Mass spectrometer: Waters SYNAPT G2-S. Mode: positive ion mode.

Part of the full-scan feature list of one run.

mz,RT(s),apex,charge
307.1518,166,2.5e2,-
653.6649,171,6.2e2,-
653.8240,171,5.7e2,-
241.8838,171,4.1e2,-
152.9220,171,3.1e2,-
412.2073,171,3.0e2,-
193.9485,171,2.5e2,-
239.9573,171,2.4e2,-
215.8879,171,2.2e2,-
182.9616,171,1.8e2,-
311.8334,171,1.7e2,-
158.0031,171,1.7e2,-
201.8649,171,1.5e2,-
362.1878,174,5.0e2,-
260.1879,174,4.4e2,-
201.8871,174,4.2e2,-
133.9116,174,3.6e2,-
365.1072,174,3.4e2,-
273.8901,174,3.0e2,-
238.9376,174,2.2e2,-
209.1144,174,2.1e2,-
115.9395,174,2.0e2,-
303.1780,178,1.0e3,-
247.8909,178,4.2e2,-
201.9260,178,2.5e2,-
185.1157,178,2.4e2,-
653.9920,178,1.9e2,-
255.8796,178,1.9e2,-
237.9370,183,5.3e2,-
116.9760,183,4.2e2,-
266.9137,183,3.6e2,-
367.8283,183,3.3e2,-
193.9406,183,3.1e2,-
313.8827,183,3.0e2,-
246.8904,183,2.4e2,-
317.8527,183,2.3e2,-
297.8413,183,1.9e2,-
295.8375,183,1.6e2,-
185.9406,183,1.2e2,-
201.1122,186,1.4e3,-
111.9685,186,5.7e2,-
138.9637,186,4.8e2,-
317.1576,186,4.3e2,-
177.9009,186,3.9e2,-
125.0595,186,3.7e2,-
385.8402,186,3.3e2,-
182.9314,186,2.8e2,-
131.9693,186,2.4e2,-
177.1273,186,1.8e2,-
199.0282,186,1.6e2,-
131.9746,186,1.6e2,-
105.9536,186,1.4e2,-
192.9485,191,1.8e3,-
273.1665,191,1.7e3,-
347.2033,191,8.1e2,-
243.1195,191,6.4e2,-
255.1197,191,4.6e2,-
116.9721,191,4.5e2,-
172.8606,191,2.4e2,-
310.9327,191,1.9e2,-
128.9715,191,1.8e2,-
227.9387,191,1.8e2,-
243.1214,194,7.6e2,-
222.9590,194,6.4e2,-
223.0918,194,5.9e2,-
120.0807,194,4.4e2,-
291.8592,194,4.4e2,-
221.1154,194,2.1e2,-
193.0843,194,1.4e2,-
229.1408,199,1.7e3,-
755.1167,199,5.8e2,2
156.0422,199,5.7e2,-
197.9141,199,5.5e2,-
288.9195,199,4.4e2,-
168.9252,199,2.9e2,-
100.5101,199,2.0e2,-
176.9322,199,1.5e2,-
309.9363,202,1.4e3,-
479.2811,202,4.8e2,-
407.8190,202,2.0e2,-
124.9762,202,1.9e2,-
141.0720,202,1.7e2,-
151.9223,206,2.7e3,-
135.0441,206,5.2e2,-
247.8904,206,4.4e2,-
174.1280,206,3.3e2,-
271.1517,206,3.3e2,-
215.8909,206,2.3e2,-
140.9614,206,2.2e2,-
194.9475,206,1.4e2,-
130.0651,211,7.9e2,-
241.0691,211,4.8e2,-
196.8864,211,3.3e2,-
780.7858,211,3.0e2,-
236.9383,214,2.3e3,-
239.0886,214,1.9e3,-
391.2298,214,9.2e2,-
131.9505,214,6.6e2,-
169.9325,214,3.7e2,-
285.8789,214,3.5e2,-
195.1203,214,3.2e2,-
411.7551,214,3.1e2,-
159.9563,214,3.0e2,-
192.9219,214,2.9e2,-
309.1655,214,2.2e2,-
246.8618,214,2.0e2,-
105.9629,214,2.0e2,-
235.1697,214,1.7e2,-
290.8576,219,1.5e3,-
286.9205,219,1.5e3,-
192.9289,219,4.5e2,-
220.9350,219,4.1e2,-
168.9177,219,3.9e2,-
331.8821,219,3.3e2,-
288.8621,219,2.6e2,-
144.9817,219,2.4e2,-
182.9322,219,1.9e2,-
221.1639,219,1.8e2,-
267.1313,219,1.8e2,-
166.9585,222,3.5e2,-
113.9401,222,2.9e2,-
140.9960,222,2.7e2,-
241.0643,222,2.5e2,-
523.3086,222,2.5e2,-
329.8467,222,2.0e2,-
217.8864,222,1.7e2,-
179.1067,222,1.2e2,-
223.0946,227,9.8e2,-
185.9282,227,4.0e2,-
206.9482,227,2.4e2,-
303.8843,227,2.3e2,-
178.9100,227,2.0e2,-
199.9408,227,1.7e2,-
196.9110,230,8.7e2,-
307.8608,230,7.2e2,-
317.1933,230,4.4e2,-
219.9267,230,3.5e2,-
296.9049,230,2.4e2,-
225.9110,230,2.3e2,-
402.8060,230,2.2e2,-
218.8654,230,1.7e2,-
138.9720,230,1.6e2,-
208.9436,234,3.1e3,-
193.9167,234,8.0e2,-
243.8990,234,3.8e2,-
108.9617,234,2.9e2,-
128.9709,234,2.4e2,-
239.9570,234,2.3e2,-
100.5101,234,2.2e2,-
257.1356,238,7.9e2,-
435.2544,238,4.4e2,-
755.1190,238,4.3e2,2
263.9034,238,4.3e2,-
755.8656,238,2.7e2,-
115.9785,238,2.2e2,-
280.0965,238,2.0e2,-
441.2984,238,1.5e2,-
464.7416,238,1.3e2,-
251.9018,242,6.0e2,-
247.8875,242,2.1e2,-
292.8558,242,2.0e2,-
166.9324,242,1.5e2,-
181.9327,247,1.8e3,-
191.9319,247,6.2e2,-
235.0954,247,4.7e2,-
219.8985,247,2.6e2,-
130.0080,247,2.6e2,-
182.9625,247,2.4e2,-
367.8305,247,2.3e2,-
226.9514,247,2.2e2,-
174.9367,247,2.0e2,-
140.9874,247,2.0e2,-
335.8621,247,1.8e2,-
145.9553,247,1.4e2,-
241.0674,250,9.4e2,-
361.2196,250,5.8e2,-
270.9119,250,5.8e2,-
365.1037,250,5.3e2,-
250.9536,250,5.3e2,-
214.9186,250,4.7e2,-
127.9786,250,3.5e2,-
348.8855,250,2.9e2,-
207.9840,250,2.9e2,-
125.9728,250,2.3e2,-
201.8638,250,2.1e2,-
115.9392,250,1.9e2,-
219.9300,255,3.8e2,-
191.1049,255,2.9e2,-
119.0897,255,2.1e2,-
110.9758,255,1.9e2,-
157.0842,258,5.6e2,-
479.2836,258,2.4e2,-
159.1178,258,1.6e2,-
199.9439,258,1.6e2,-
124.9908,262,4.2e2,-
289.0557,262,4.1e2,-
184.0187,262,3.8e2,-
118.0653,262,3.8e2,-
109.9695,262,3.1e2,-
271.0828,262,3.0e2,-
140.0684,266,3.4e3,-
242.0234,266,2.9e3,-
413.2649,266,2.7e3,-
313.1613,266,2.7e3,1
255.0568,266,2.5e3,-
247.0264,266,1.4e3,-
141.9712,266,1.2e3,-
196.0175,266,1.0e3,-
196.0388,266,9.6e2,-
302.0561,266,8.8e2,-
338.0107,266,8.7e2,-
157.0169,266,7.8e2,-
249.0410,266,4.9e2,-
213.8902,266,2.4e2,-
154.9913,266,1.6e2,-
194.1191,270,8.7e2,-
114.9634,270,4.0e2,-
177.9014,270,3.8e2,-
195.0988,270,3.7e2,-
143.9809,270,3.2e2,-
136.9298,270,2.3e2,-
140.9605,270,2.1e2,-
277.1018,275,1.2e3,-
196.9124,275,1.1e3,-
156.8901,275,7.7e2,-
251.9069,275,4.0e2,-
108.9604,275,2.6e2,-
158.1178,275,2.4e2,-
237.9328,275,2.1e2,-
227.9391,275,1.9e2,-
116.9621,275,1.6e2,-
135.0444,275,1.4e2,-
199.0928,275,1.3e2,-
184.8852,278,1.1e3,-
135.9921,278,6.5e2,-
237.1087,278,3.4e2,-
234.8640,278,2.7e2,-
207.9850,278,2.7e2,-
313.8808,278,2.5e2,-
261.1307,278,2.3e2,-
179.9170,283,8.0e2,-
209.9411,283,6.8e2,-
101.9401,283,6.4e2,-
242.8907,283,5.2e2,-
279.8646,283,5.2e2,-
237.9374,283,5.1e2,-
755.1153,283,4.4e2,-
192.9300,283,4.3e2,-
177.1276,283,4.2e2,-
357.8380,283,3.7e2,-
296.9063,283,3.2e2,-
248.9042,283,2.8e2,-
255.8775,283,2.7e2,-
317.8550,283,2.4e2,-
174.9392,283,2.3e2,-
331.8807,283,2.3e2,-
407.8201,283,2.0e2,-
131.9742,283,1.6e2,-
284.9250,283,1.6e2,-
142.9662,286,1.1e3,-
125.9864,286,8.4e2,-
270.9078,286,8.1e2,-
197.9094,286,7.3e2,-
405.2447,286,7.3e2,-
246.8950,286,5.2e2,-
245.1140,286,4.3e2,-
217.8596,286,3.6e2,-
234.9406,286,3.3e2,-
285.8821,286,2.8e2,-
145.9298,286,2.7e2,-
493.2906,286,2.3e2,-
329.8451,286,2.2e2,-
429.2390,286,1.7e2,-
229.1406,290,1.0e3,-
131.9505,290,7.3e2,-
188.9378,290,5.9e2,-
258.8851,290,3.0e2,-
168.9264,290,2.9e2,-
133.0630,290,2.7e2,-
210.9319,290,2.5e2,-
162.9374,290,2.2e2,-
267.1353,290,1.5e2,-
167.9171,294,2.6e3,-
116.9745,294,4.9e2,-
263.9031,294,3.0e2,-
239.9563,294,2.8e2,-
216.9344,294,2.5e2,-
647.5033,294,2.2e2,-
142.9846,294,2.2e2,-
308.8677,294,2.2e2,-
156.9650,294,2.1e2,-
221.1635,294,1.6e2,-
311.9334,294,1.6e2,-
169.9544,294,1.5e2,-
193.1306,298,4.1e2,-
310.9372,298,3.6e2,-
193.9376,298,3.3e2,-
303.8831,298,2.6e2,-
201.8652,298,1.9e2,-
220.9360,298,1.9e2,-
523.3110,298,1.8e2,-
135.9456,298,1.8e2,-
241.1406,298,1.3e2,-
104.0089,298,1.2e2,-
126.9715,303,1.8e3,-
192.9212,303,3.1e2,-
210.9281,303,2.8e2,-
367.8285,303,2.7e2,-
445.8048,303,2.6e2,-
149.9516,303,1.6e2,-
407.7873,303,1.6e2,-
238.9327,303,1.5e2,-
145.9807,303,1.3e2,-
173.0787,306,8.8e2,-
102.0131,306,8.2e2,-
223.9069,306,8.0e2,-
197.9133,306,6.6e2,-
179.9899,306,3.7e2,-
230.8896,306,2.8e2,-
537.3227,306,2.7e2,-
218.8667,306,2.5e2,-
273.8883,306,2.5e2,-
240.8866,306,2.0e2,-
199.9451,306,2.0e2,-
224.1288,306,1.2e2,-
130.9665,311,2.5e3,1
233.1145,311,1.1e3,-
161.0961,311,4.6e2,-
215.8896,311,3.8e2,-
196.8857,311,3.1e2,-
206.9485,311,2.7e2,-
275.8911,311,2.6e2,-
178.9100,311,1.9e2,-
131.9638,311,1.8e2,-
225.9129,311,1.6e2,-
158.0031,311,1.5e2,-
385.8379,314,4.2e2,-
220.9315,314,3.5e2,-
210.9395,314,3.2e2,-
217.8944,314,2.1e2,-
233.0778,318,2.7e3,-
144.9921,318,3.2e2,-
402.8057,318,2.2e2,-
194.9281,318,1.8e2,-
169.9141,318,1.7e2,-
332.2103,318,1.4e2,-
245.8941,322,3.3e3,-
112.9560,322,2.7e3,-
227.8837,322,1.1e3,-
287.9181,322,4.1e2,-
185.9284,322,3.0e2,-
152.9223,322,2.9e2,-
192.9368,322,2.4e2,-
408.8524,322,2.3e2,-
149.9270,322,2.3e2,-
156.9662,322,2.2e2,-
183.9301,322,2.2e2,-
250.8996,326,2.3e3,-
117.9348,326,1.5e3,-
262.8558,326,4.7e2,-
275.8875,326,3.8e2,-
110.9607,326,2.6e2,-
210.1111,326,2.2e2,-
348.8860,326,2.1e2,-
212.8816,326,1.9e2,-
370.8330,326,1.8e2,-
182.9323,326,1.7e2,-
218.9281,330,2.8e3,1
114.9712,330,1.2e3,-
213.9223,330,8.3e2,-
250.9519,330,3.5e2,-
255.8780,330,3.5e2,-
234.8613,330,3.0e2,-
185.8850,330,2.5e2,-
449.2754,330,2.5e2,-
195.1219,330,2.5e2,-
217.8847,330,2.2e2,-
176.9351,330,2.1e2,-
235.1297,330,1.8e2,-
114.0910,330,1.6e2,-
755.6166,334,3.5e3,-
158.9614,334,1.8e3,-
755.1160,334,1.8e3,-
755.8814,334,7.1e2,-
111.9683,334,6.7e2,-
273.8913,334,2.6e2,-
263.9072,334,2.3e2,-
100.5099,334,2.3e2,-
209.9279,339,1.6e3,-
172.9769,339,8.1e2,-
251.8998,339,5.4e2,-
103.9555,339,4.1e2,-
331.8857,339,3.8e2,-
174.1283,339,2.5e2,-
127.9795,339,2.3e2,-
116.9505,339,2.1e2,-
233.0781,342,2.7e3,-
783.3978,342,6.7e2,-
124.9566,342,6.3e2,-
266.9150,342,6.0e2,-
